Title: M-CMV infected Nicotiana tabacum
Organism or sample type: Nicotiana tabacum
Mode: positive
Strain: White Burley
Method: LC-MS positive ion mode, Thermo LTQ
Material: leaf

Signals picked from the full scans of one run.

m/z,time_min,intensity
418.1,2.61,1.1e4
306.4,2.61,3.2e4
219.2,2.61,3.1e4
179.2,2.61,2.6e4
252.1,2.61,1.5e4
371.1,2.61,1.5e4
220.1,2.61,1.5e4
290.4,2.61,1.5e4
375.2,2.61,1.3e4
229.2,2.61,9.5e3
495.6,2.61,9.3e3
366.2,2.61,8.6e3
725.4,2.62,2.8e4
221.2,2.62,2.3e4
288.2,2.62,1.6e4
251.0,2.62,1.5e4
214.2,2.62,1.3e4
215.1,2.62,1.1e4
270.3,2.62,9.6e3
328.2,2.62,8.9e3
545.1,2.63,2.7e4
450.1,2.63,2.4e4
631.3,2.63,1.8e4
794.9,2.63,1.7e4
225.1,2.63,1.7e4
311.3,2.63,9.8e3
183.1,2.64,3.0e4
468.4,2.64,1.3e4
536.0,2.64,1.1e4
291.1,2.64,5.0e4
337.1,2.64,3.2e4
300.1,2.64,3.0e4
284.1,2.64,2.4e4
299.4,2.64,2.0e4
426.2,2.64,1.7e4
338.1,2.64,1.5e4
303.1,2.64,1.4e4
286.3,2.64,1.4e4
242.1,2.64,1.2e4
436.0,2.64,1.1e4
388.2,2.64,1.1e4
421.3,2.64,1.1e4
385.3,2.64,9.3e3
313.3,2.64,9.0e3
487.2,2.64,8.8e3
324.2,2.65,5.1e4
363.3,2.65,3.5e4
434.4,2.65,2.5e4
427.2,2.65,2.5e4
336.2,2.65,2.1e4
259.2,2.65,1.8e4
407.4,2.65,1.6e4
435.5,2.65,1.4e4
285.2,2.65,1.3e4
344.2,2.65,1.0e4
329.2,2.66,4.5e4
376.2,2.66,3.6e4
439.3,2.66,3.6e4
352.2,2.66,2.9e4
590.1,2.66,2.6e4
434.2,2.66,2.2e4
574.0,2.66,2.2e4
381.3,2.66,1.5e4
576.2,2.66,1.3e4
467.9,2.66,1.3e4
433.3,2.66,9.5e3
451.6,2.66,9.1e3
413.2,2.66,2.8e4
423.3,2.66,2.2e4
401.1,2.66,2.2e4
597.2,2.66,2.1e4
453.2,2.66,2.0e4
598.0,2.66,1.5e4
245.1,2.66,1.4e4
384.6,2.66,1.3e4
677.1,2.66,1.2e4
334.1,2.66,1.1e4
456.4,2.66,1.1e4
516.5,2.66,1.0e4
467.5,2.66,1.0e4
482.2,2.66,1.0e4
455.3,2.66,1.0e4
609.1,2.67,5.0e4
591.3,2.67,4.2e4
216.2,2.67,3.9e4
82.8,2.67,3.9e4
385.8,2.67,3.8e4
258.1,2.67,3.5e4
110.1,2.67,3.2e4
834.3,2.67,2.4e4
611.1,2.67,2.1e4
605.3,2.67,1.7e4
577.1,2.67,1.5e4
594.3,2.67,1.3e4
628.4,2.67,3.5e4
458.2,2.67,1.9e4
457.1,2.67,1.6e4
621.2,2.67,1.4e4
612.3,2.67,1.4e4
567.6,2.67,1.2e4
